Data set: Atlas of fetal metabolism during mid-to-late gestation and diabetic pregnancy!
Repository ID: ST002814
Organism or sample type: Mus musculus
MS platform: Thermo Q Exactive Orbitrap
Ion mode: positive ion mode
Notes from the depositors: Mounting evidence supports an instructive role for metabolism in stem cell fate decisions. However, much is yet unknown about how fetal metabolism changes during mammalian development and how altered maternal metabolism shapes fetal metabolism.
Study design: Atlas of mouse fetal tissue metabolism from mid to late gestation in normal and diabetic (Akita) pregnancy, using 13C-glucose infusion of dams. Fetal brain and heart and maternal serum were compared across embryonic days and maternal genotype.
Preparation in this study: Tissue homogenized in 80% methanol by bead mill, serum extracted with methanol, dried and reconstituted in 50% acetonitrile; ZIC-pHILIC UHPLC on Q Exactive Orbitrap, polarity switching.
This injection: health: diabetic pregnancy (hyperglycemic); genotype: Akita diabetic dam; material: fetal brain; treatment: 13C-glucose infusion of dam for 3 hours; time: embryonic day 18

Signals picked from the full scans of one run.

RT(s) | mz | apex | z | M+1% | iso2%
618 | 556.1370 | 1.9e4 | - | - | -
618 | 387.1392 | 1.6e4 | - | - | -
618 | 306.0930 | 1.3e4 | - | - | -
618 | 423.1823 | 1.2e4 | - | - | -
618 | 173.1033 | 1.1e4 | - | - | -
618 | 439.2100 | 1.1e4 | - | - | -
618 | 103.1146 | 1.1e4 | - | - | -
618 | 73.0654 | 8.9e3 | - | - | -
618 | 106.0501 | 8.1e3 | - | - | -
618 | 215.1638 | 7.8e3 | - | - | -
622 | 711.1252 | 1.9e5 | 1 | 25 | 15
622 | 733.1060 | 7.8e4 | 1 | 29 | 16
622 | 245.0765 | 6.3e4 | - | - | -
622 | 342.2014 | 2.8e4 | - | - | -
622 | 388.1092 | 2.4e4 | - | - | -
622 | 95.0608 | 2.4e4 | - | - | -
622 | 285.0689 | 2.2e4 | - | - | -
622 | 168.9896 | 1.8e4 | - | - | -
622 | 150.0760 | 7.3e3 | - | - | -
625 | 248.0761 | 1.0e5 | - | - | -
625 | 249.0713 | 7.0e4 | - | - | -
625 | 113.0842 | 9.3e3 | - | - | -
628 | 142.9385 | 8.3e4 | - | - | -
628 | 137.9832 | 4.8e4 | - | - | -
628 | 244.0232 | 3.6e4 | - | - | -
628 | 176.9614 | 2.8e4 | - | - | -
628 | 260.0010 | 2.6e4 | - | - | -
628 | 202.9972 | 2.2e4 | - | - | -
628 | 262.8875 | 1.9e4 | - | - | -
628 | 164.9204 | 1.7e4 | - | - | -
628 | 218.9746 | 1.5e4 | - | - | -
628 | 183.9651 | 1.4e4 | - | - | -
628 | 158.9124 | 1.3e4 | - | - | -
628 | 397.1019 | 1.3e4 | - | - | -
628 | 300.9739 | 1.2e4 | - | - | -
628 | 193.9881 | 1.2e4 | - | - | -
628 | 103.0985 | 1.1e4 | - | - | -
628 | 240.9564 | 7.4e3 | - | - | -
632 | 212.1282 | 1.2e5 | 1 | 7 | -
632 | 250.0377 | 2.8e4 | - | - | -
632 | 338.0298 | 2.2e4 | - | - | -
632 | 224.9785 | 2.2e4 | - | - | -
632 | 198.9432 | 1.8e4 | - | - | -
632 | 277.0316 | 1.4e4 | - | - | -
632 | 524.9545 | 1.3e4 | - | - | -
632 | 294.0580 | 1.3e4 | - | - | -
632 | 262.1432 | 1.2e4 | - | - | -
632 | 290.0719 | 9.9e3 | - | - | -
632 | 270.1806 | 9.8e3 | - | - | -
632 | 541.9814 | 9.2e3 | - | - | -
632 | 314.1705 | 9.0e3 | - | - | -
632 | 112.1001 | 8.6e3 | - | - | -
632 | 206.1023 | 8.3e3 | - | - | -
632 | 332.0530 | 7.9e3 | - | - | -
632 | 202.1072 | 7.6e3 | - | - | -
632 | 308.1487 | 6.4e3 | - | - | -
635 | 484.9748 | 9.5e4 | 1 | 12 | -
635 | 547.9708 | 8.0e4 | 1 | 24 | 15
635 | 466.0127 | 5.9e4 | - | - | -
635 | 506.9589 | 5.7e4 | - | - | -
635 | 523.9709 | 5.6e4 | 1 | 27 | -
635 | 506.9428 | 3.1e4 | 1 | 30 | -
635 | 507.0276 | 1.4e4 | - | - | -
635 | 563.9483 | 1.2e4 | - | - | -
635 | 569.9527 | 1.1e4 | - | - | -
635 | 152.0560 | 1.0e4 | - | - | -
635 | 528.9394 | 1.0e4 | - | - | -
635 | 604.9205 | 8.4e3 | - | - | -
635 | 217.1794 | 8.0e3 | - | - | -
635 | 213.0154 | 7.9e3 | - | - | -
635 | 188.0916 | 6.6e3 | - | - | -
639 | 212.0153 | 1.0e5 | - | - | -
639 | 268.0658 | 8.6e4 | 1 | 27 | 20
639 | 212.1784 | 7.6e4 | - | - | -
639 | 193.0342 | 5.1e4 | 1 | 23 | -
639 | 205.1295 | 3.6e4 | - | - | -
639 | 213.0708 | 3.1e4 | - | - | -
639 | 238.0919 | 2.6e4 | - | - | -
639 | 564.9975 | 1.9e4 | - | - | -
639 | 243.1371 | 1.7e4 | - | - | -
639 | 175.0235 | 1.5e4 | - | - | -
639 | 118.1003 | 8.8e3 | - | - | -
639 | 177.0545 | 8.0e3 | - | - | -
639 | 186.1124 | 7.9e3 | - | - | -
639 | 153.0909 | 7.1e3 | - | - | -
639 | 112.0743 | 7.1e3 | - | - | -
642 | 230.9899 | 1.3e5 | 1 | 23 | 23
642 | 297.0562 | 1.3e5 | - | - | -
642 | 256.0297 | 6.1e4 | 1 | 28 | 19
642 | 296.0971 | 5.7e4 | 1 | 26 | -
642 | 189.0912 | 5.0e4 | - | - | -
642 | 298.0593 | 4.5e4 | - | - | -
642 | 218.0260 | 4.5e4 | - | - | -
642 | 298.1868 | 3.8e4 | - | - | -
642 | 299.0627 | 3.2e4 | - | - | -
642 | 190.1569 | 3.1e4 | - | - | -
642 | 224.0761 | 3.0e4 | - | - | -
642 | 189.1688 | 2.8e4 | - | - | -
642 | 274.0402 | 2.4e4 | - | - | -
642 | 147.0287 | 2.4e4 | - | - | -
642 | 189.1237 | 1.8e4 | - | - | -
642 | 299.0537 | 1.6e4 | - | - | -
642 | 189.1485 | 1.6e4 | - | - | -
642 | 104.0427 | 1.4e4 | - | - | -
642 | 233.1495 | 1.4e4 | - | - | -
642 | 300.0656 | 1.3e4 | - | - | -
642 | 219.0297 | 1.3e4 | - | - | -
642 | 164.1281 | 1.3e4 | - | - | -
642 | 354.0063 | 1.2e4 | - | - | -
642 | 254.1608 | 1.2e4 | - | - | -
642 | 272.0074 | 1.1e4 | - | - | -
642 | 112.0558 | 9.6e3 | - | - | -
642 | 118.0520 | 9.6e3 | - | - | -
642 | 243.0259 | 9.6e3 | - | - | -
642 | 171.0529 | 8.6e3 | - | - | -
642 | 528.9247 | 8.0e3 | - | - | -
642 | 487.9947 | 6.8e3 | - | - | -
642 | 187.0964 | 5.4e3 | - | - | -
645 | 606.0834 | 5.7e4 | 1 | 50 | -
645 | 264.0710 | 5.0e4 | - | - | -
645 | 189.1300 | 4.2e4 | - | - | -
645 | 236.9979 | 3.8e4 | 1 | 26 | 19
645 | 175.1440 | 3.2e4 | - | - | -
645 | 278.0117 | 2.6e4 | - | - | -
645 | 609.0930 | 1.8e4 | - | - | -
645 | 313.0336 | 1.3e4 | - | - | -
645 | 368.0405 | 1.1e4 | - | - | -
645 | 214.6467 | 1.1e4 | - | - | -
645 | 171.0882 | 1.1e4 | - | - | -
645 | 280.2629 | 8.3e3 | - | - | -
645 | 200.1836 | 7.0e3 | - | - | -
645 | 284.2943 | 6.4e3 | - | - | -
648 | 341.0026 | 1.4e5 | 1 | 20 | 12
648 | 406.1448 | 6.0e4 | - | - | -
648 | 344.0128 | 2.3e4 | - | - | -
648 | 347.0228 | 1.7e4 | - | - | -
648 | 400.9690 | 8.0e3 | - | - | -
648 | 392.2869 | 5.8e3 | - | - | -
652 | 369.2489 | 1.2e5 | 1 | 18 | -
652 | 322.9920 | 5.5e4 | 1 | 16 | 13
652 | 185.1284 | 2.3e4 | - | - | -
652 | 133.0551 | 1.8e4 | - | - | -
652 | 402.2260 | 1.8e4 | - | - | -
652 | 363.9879 | 9.5e3 | - | - | -
652 | 326.0022 | 7.9e3 | - | - | -
652 | 286.2008 | 6.8e3 | - | - | -
652 | 92.0711 | 6.7e3 | - | - | -
655 | 483.9910 | 6.6e4 | 1 | 12 | -
655 | 133.1133 | 4.9e4 | - | - | -
655 | 133.1380 | 4.8e4 | - | - | -
655 | 133.0913 | 2.7e4 | - | - | -
655 | 188.1755 | 1.8e4 | - | - | -
655 | 213.1204 | 1.6e4 | - | - | -
655 | 522.9869 | 1.1e4 | - | - | -
655 | 161.1031 | 1.0e4 | - | - | -
655 | 527.9412 | 7.4e3 | - | - | -
655 | 140.0212 | 6.8e3 | - | - | -
655 | 146.1175 | 6.7e3 | - | - | -
655 | 185.9902 | 6.6e3 | - | - | -
659 | 357.2488 | 1.1e5 | 1 | 20 | -
659 | 344.1842 | 6.5e4 | 1 | 17 | -
659 | 179.1283 | 2.3e4 | - | - | -
659 | 505.9583 | 2.2e4 | - | - | -
659 | 70.0658 | 2.0e4 | - | - | -
659 | 527.0331 | 1.9e4 | - | - | -
659 | 177.0867 | 1.1e4 | - | - | -
659 | 546.9860 | 9.1e3 | - | - | -
659 | 139.1116 | 6.1e3 | - | - | -
662 | 464.0804 | 1.4e5 | 1 | 36 | 22
662 | 155.0789 | 7.4e4 | 1 | 9 | -
662 | 306.0925 | 7.2e4 | - | - | -
662 | 133.1138 | 5.4e4 | - | - | -
662 | 133.0571 | 4.6e4 | - | - | -
662 | 134.0943 | 3.8e4 | - | - | -
662 | 136.1071 | 3.7e4 | - | - | -
662 | 133.1013 | 2.9e4 | - | - | -
662 | 328.0743 | 2.5e4 | - | - | -
662 | 486.0622 | 2.2e4 | - | - | -
662 | 177.0609 | 1.9e4 | - | - | -
662 | 116.0841 | 1.6e4 | - | - | -
662 | 196.0929 | 1.6e4 | - | - | -
662 | 195.0589 | 1.5e4 | - | - | -
662 | 212.0733 | 1.4e4 | - | - | -
662 | 133.1039 | 1.2e4 | - | - | -
662 | 116.0380 | 1.1e4 | - | - | -
662 | 137.1104 | 9.9e3 | - | - | -
662 | 340.0624 | 8.2e3 | - | - | -
662 | 371.0131 | 8.1e3 | - | - | -
662 | 253.0967 | 8.1e3 | - | - | -
662 | 119.0809 | 6.6e3 | - | - | -
666 | 163.1075 | 3.0e4 | - | - | -
666 | 70.0659 | 1.8e4 | - | - | -
666 | 133.0757 | 1.2e4 | - | - | -
666 | 342.1692 | 4.7e3 | - | - | -
669 | 306.0749 | 5.0e4 | - | - | -
669 | 424.1013 | 3.8e4 | - | - | -
669 | 372.0345 | 2.5e4 | - | - | -
669 | 246.2425 | 6.0e3 | - | - | -
673 | 218.9839 | 2.4e4 | - | - | -
673 | 243.1574 | 9.7e3 | - | - | -
